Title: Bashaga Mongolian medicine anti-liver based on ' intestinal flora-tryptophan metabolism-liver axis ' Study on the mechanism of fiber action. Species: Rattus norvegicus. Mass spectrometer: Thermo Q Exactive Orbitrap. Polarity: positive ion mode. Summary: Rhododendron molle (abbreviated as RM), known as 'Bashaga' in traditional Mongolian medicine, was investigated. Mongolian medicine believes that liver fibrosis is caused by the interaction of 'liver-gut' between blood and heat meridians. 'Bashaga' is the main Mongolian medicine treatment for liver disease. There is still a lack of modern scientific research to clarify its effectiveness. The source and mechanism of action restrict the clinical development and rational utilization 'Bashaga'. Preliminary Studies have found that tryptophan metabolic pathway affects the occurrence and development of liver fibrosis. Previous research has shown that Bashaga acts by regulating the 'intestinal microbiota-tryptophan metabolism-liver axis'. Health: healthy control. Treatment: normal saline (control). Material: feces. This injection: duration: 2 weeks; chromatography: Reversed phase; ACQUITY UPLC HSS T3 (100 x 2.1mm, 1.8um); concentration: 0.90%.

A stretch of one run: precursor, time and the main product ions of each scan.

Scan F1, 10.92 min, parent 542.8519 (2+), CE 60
[935.5854, 7%]
[891.5555, 8%]
[847.5360, 7%]
[830.4426, 3%]
[829.4405, 19%]
[786.4145, 19%]
[785.4140, 70%]
[284.2664, 13%]
[283.2632, 100%]
[133.0860, 4%]
[99.0445, 13%]
[95.0862, 10%]
[92.3039, 10%]
[89.0604, 20%]
[87.0448, 29%]
[83.0862, 4%]
[83.0498, 4%]
[81.0706, 8%]

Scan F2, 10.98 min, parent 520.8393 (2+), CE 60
[1024.6521, 4%]
[1023.6375, 4%]
[961.8400, 4%]
[847.5233, 6%]
[785.4099, 21%]
[742.3892, 15%]
[741.3844, 65%]
[452.2655, 13%]
[284.2675, 13%]
[283.2632, 100%]
[109.1011, 4%]
[99.0447, 7%]
[95.0861, 12%]
[92.3071, 15%]
[89.0605, 15%]
[87.6456, 4%]
[83.0502, 4%]
[81.0705, 6%]

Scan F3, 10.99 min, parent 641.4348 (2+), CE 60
[310.2814, 15%]
[309.2788, 100%]
[177.1124, 5%]
[133.0862, 19%]
[121.1015, 5%]
[111.0444, 7%]
[99.0445, 16%]
[97.1016, 5%]
[95.0861, 9%]
[93.0705, 6%]
[92.3061, 8%]
[91.0547, 5%]
[89.0604, 38%]

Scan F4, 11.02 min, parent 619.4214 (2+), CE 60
[310.2824, 14%]
[309.2788, 100%]
[177.1122, 4%]
[133.0862, 18%]
[121.1014, 5%]
[111.0444, 6%]
[109.1016, 4%]
[99.0445, 20%]
[97.1016, 5%]
[95.0861, 15%]
[95.0498, 5%]
[93.0705, 9%]
[92.3027, 4%]
[91.0549, 4%]
[89.0604, 41%]
[87.0447, 20%]

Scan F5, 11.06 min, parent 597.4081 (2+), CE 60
[310.2805, 14%]
[309.2788, 100%]
[155.0704, 4%]
[133.0861, 13%]
[125.0601, 4%]
[121.1015, 5%]
[111.0445, 8%]
[99.0447, 22%]
[95.0862, 15%]
[95.0497, 5%]
[93.0705, 8%]
[92.3060, 6%]
[89.0604, 42%]
[87.0447, 23%]
[83.0862, 11%]
[83.0499, 7%]

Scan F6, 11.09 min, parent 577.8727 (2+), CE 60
[1005.6306, 7%]
[961.6078, 11%]
[917.5799, 11%]
[873.4540, 22%]
[830.4415, 29%]
[829.4385, 99%]
[741.3837, 7%]
[310.2813, 16%]
[309.2791, 100%]
[109.1020, 10%]
[99.0445, 21%]
[97.1021, 6%]
[95.0864, 13%]
[93.0705, 9%]
[92.3072, 7%]
[89.0603, 18%]
[83.0863, 12%]
[81.0706, 22%]

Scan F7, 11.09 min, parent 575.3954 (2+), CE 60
[310.2824, 18%]
[309.2787, 100%]
[177.1121, 6%]
[155.0703, 5%]
[133.0862, 20%]
[121.1016, 6%]
[111.0445, 9%]
[109.1016, 7%]
[99.0445, 18%]
[95.0861, 18%]
[95.0496, 5%]
[93.0704, 10%]
[91.0549, 8%]
[89.0603, 37%]
[87.0447, 22%]
[83.0862, 10%]
[83.0498, 6%]
[81.0706, 24%]

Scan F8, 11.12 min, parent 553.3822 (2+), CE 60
[310.2831, 16%]
[309.2790, 100%]
[177.1119, 6%]
[155.0702, 6%]
[133.0862, 20%]
[121.1016, 6%]
[111.0446, 7%]
[109.1016, 5%]
[99.0447, 21%]
[97.1017, 6%]
[95.0861, 14%]
[93.0705, 9%]
[89.0604, 44%]
[87.0449, 23%]
[83.0862, 10%]
[83.0498, 8%]
[81.0706, 19%]
[79.0550, 15%]

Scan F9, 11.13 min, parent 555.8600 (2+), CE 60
[1093.6794, 10%]
[961.6066, 9%]
[917.5756, 17%]
[829.4240, 25%]
[786.4180, 29%]
[785.4142, 100%]
[310.2819, 15%]
[309.2791, 97%]
[99.0448, 24%]
[97.1017, 10%]
[95.0861, 21%]
[93.0706, 17%]
[91.0550, 9%]
[89.0605, 31%]
[87.0447, 10%]
[83.0865, 16%]
[81.0707, 28%]
[79.0550, 24%]

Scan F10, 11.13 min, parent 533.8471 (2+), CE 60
[1049.6549, 16%]
[917.5743, 11%]
[873.5565, 10%]
[786.4162, 10%]
[785.4069, 42%]
[742.3918, 30%]
[741.3875, 100%]
[310.2823, 19%]
[309.2789, 95%]
[99.0445, 18%]
[95.0863, 22%]
[93.0706, 13%]
[92.3033, 11%]
[89.0603, 21%]
[87.0448, 10%]
[83.0864, 23%]
[81.0706, 34%]
[79.0552, 18%]

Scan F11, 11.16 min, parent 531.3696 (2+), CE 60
[310.2820, 14%]
[309.2788, 100%]
[155.0705, 6%]
[133.0861, 21%]
[111.0445, 8%]
[109.1015, 7%]
[107.0861, 6%]
[99.0446, 20%]
[97.1016, 6%]
[95.0862, 14%]
[93.0706, 9%]
[91.0549, 5%]
[89.0603, 41%]
[87.0448, 16%]
[83.0862, 14%]
[83.0498, 8%]
[81.0706, 20%]
[79.0550, 12%]

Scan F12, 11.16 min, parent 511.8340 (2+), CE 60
[1005.6224, 21%]
[829.5244, 18%]
[741.3872, 53%]
[698.3643, 24%]
[697.3603, 100%]
[309.2787, 100%]
[133.0862, 14%]
[121.1012, 15%]
[107.0861, 13%]
[99.0445, 27%]
[95.0861, 20%]
[93.0704, 21%]
[92.3040, 19%]
[89.0604, 40%]
[83.0863, 22%]
[81.0706, 39%]
[79.0549, 19%]
[73.0293, 15%]

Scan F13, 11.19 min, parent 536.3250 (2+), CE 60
[1050.6656, 10%]
[1049.6573, 28%]
[919.7550, 3%]
[536.3253, 100%]
[354.2559, 3%]
[351.6911, 3%]
[309.2756, 3%]
[168.4813, 3%]
[120.3136, 3%]
[94.9363, 3%]
[93.7378, 2%]
[93.0706, 3%]
[91.0581, 3%]
[81.0700, 2%]
[79.5794, 3%]

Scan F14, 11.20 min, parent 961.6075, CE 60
[961.6077, 100%]
[936.7937, 1%]
[389.8560, 1%]
[144.9450, 1%]
[106.8466, 5%]

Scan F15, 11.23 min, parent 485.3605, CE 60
[485.3607, 100%]
[444.8573, 2%]
[268.0569, 2%]
[117.8634, 2%]
[87.0448, 3%]
[83.1125, 2%]
[61.0374, 2%]
[57.0707, 2%]
[53.9290, 3%]
[53.9268, 2%]

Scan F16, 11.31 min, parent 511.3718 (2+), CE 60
[697.3542, 10%]
[310.2824, 17%]
[309.2789, 100%]
[177.1118, 10%]
[133.0862, 37%]
[121.1016, 8%]
[109.1017, 7%]
[107.0861, 7%]
[97.1017, 8%]
[95.0861, 21%]
[93.0704, 13%]
[91.0548, 6%]
[89.0605, 64%]
[87.0447, 11%]
[83.0862, 17%]
[81.0706, 28%]
[79.0550, 17%]
[73.0293, 8%]

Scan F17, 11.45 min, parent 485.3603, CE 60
[485.3601, 100%]
[117.0580, 5%]
[87.0448, 21%]
[67.0551, 5%]
[59.0500, 10%]

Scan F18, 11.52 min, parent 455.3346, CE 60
[455.3389, 100%]
[411.0938, 6%]
[173.0207, 7%]
[57.0706, 5%]
[55.0690, 4%]

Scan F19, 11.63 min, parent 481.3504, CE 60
[481.3509, 100%]
[461.7493, 1%]
[329.2461, 1%]
[95.8897, 1%]
[52.0534, 1%]

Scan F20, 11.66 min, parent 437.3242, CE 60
[437.3240, 100%]
[391.4323, 1%]
[104.1447, 1%]
[66.0503, 1%]

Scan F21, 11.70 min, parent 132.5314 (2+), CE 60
[135.9703, 23%]
[119.9574, 6%]
[118.9679, 24%]
[117.9599, 79%]
[115.9645, 16%]
[109.5157, 12%]
[107.0130, 8%]
[100.5106, 34%]
[99.0063, 7%]
[98.0079, 93%]
[97.5122, 7%]
[97.0102, 15%]
[90.0014, 8%]
[89.5036, 8%]
[89.0027, 100%]
[88.5074, 6%]
[88.0049, 15%]
[59.9312, 7%]

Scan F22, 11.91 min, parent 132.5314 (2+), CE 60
[135.9703, 23%]
[118.9678, 24%]
[117.9599, 75%]
[115.9645, 15%]
[109.5158, 13%]
[107.0129, 7%]
[100.5105, 37%]
[99.0062, 6%]
[98.5092, 7%]
[98.0078, 100%]
[97.5122, 6%]
[97.0102, 15%]
[90.0014, 8%]
[89.5033, 6%]
[89.0026, 99%]
[88.5066, 6%]
[88.0049, 14%]
[59.9311, 8%]

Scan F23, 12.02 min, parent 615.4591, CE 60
[615.4574, 100%]
[119.9614, 10%]
[107.9672, 30%]
[62.0500, 9%]

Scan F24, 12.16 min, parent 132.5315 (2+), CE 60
[140.9758, 5%]
[135.9703, 23%]
[118.9679, 21%]
[117.9599, 71%]
[115.9645, 14%]
[109.5157, 15%]
[107.0130, 13%]
[100.5106, 33%]
[99.0064, 8%]
[98.5089, 8%]
[98.0079, 100%]
[97.5123, 7%]
[97.0102, 16%]
[90.0011, 6%]
[89.5039, 6%]
[89.0026, 88%]
[88.0049, 12%]
[59.9311, 8%]

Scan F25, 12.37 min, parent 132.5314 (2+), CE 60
[135.9704, 22%]
[118.9680, 22%]
[117.9600, 76%]
[115.9645, 15%]
[109.5158, 11%]
[107.0130, 10%]
[100.5106, 32%]
[98.5088, 8%]
[98.0079, 100%]
[97.5123, 7%]
[97.0102, 13%]
[90.0012, 6%]
[89.5038, 5%]
[89.0027, 78%]
[88.5072, 6%]
[88.0049, 13%]
[79.9971, 5%]
[59.9312, 8%]

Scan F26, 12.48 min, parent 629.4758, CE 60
[629.4778, 100%]
[611.4612, 19%]
[345.9817, 12%]
[295.9705, 11%]
[251.9226, 10%]
[250.7162, 11%]
[108.8939, 12%]
[89.0607, 20%]
[59.0500, 9%]

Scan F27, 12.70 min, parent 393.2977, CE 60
[393.2960, 100%]
[357.3221, 7%]
[345.0604, 6%]
[312.1360, 7%]

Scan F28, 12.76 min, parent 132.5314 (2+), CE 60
[135.9703, 24%]
[119.9573, 5%]
[118.9678, 22%]
[117.9599, 78%]
[115.9644, 15%]
[109.5157, 14%]
[107.0130, 13%]
[100.5105, 40%]
[99.0062, 5%]
[98.5088, 8%]
[98.0078, 100%]
[97.5124, 8%]
[97.0101, 13%]
[90.0013, 6%]
[89.0026, 91%]
[88.5070, 6%]
[88.0049, 14%]
[59.9311, 8%]

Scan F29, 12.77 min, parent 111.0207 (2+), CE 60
[185.5959, 15%]
[155.7121, 14%]
[133.9747, 25%]
[129.0985, 15%]
[115.9644, 92%]
[106.3099, 14%]
[106.0153, 24%]
[99.5130, 25%]
[98.0078, 18%]
[97.1643, 16%]
[97.0102, 100%]
[96.0097, 14%]
[88.5038, 32%]
[88.0049, 87%]
[85.6502, 16%]
[70.0662, 19%]
[70.0410, 29%]
[57.9355, 20%]

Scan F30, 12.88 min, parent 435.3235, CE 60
[435.3242, 100%]
[308.7438, 6%]
[200.2384, 22%]
[139.1435, 5%]

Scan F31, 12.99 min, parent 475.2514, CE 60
[475.2534, 100%]
[429.2466, 30%]
[249.1544, 8%]
[197.3613, 7%]
[119.4054, 7%]
[92.3027, 32%]
[69.2156, 7%]
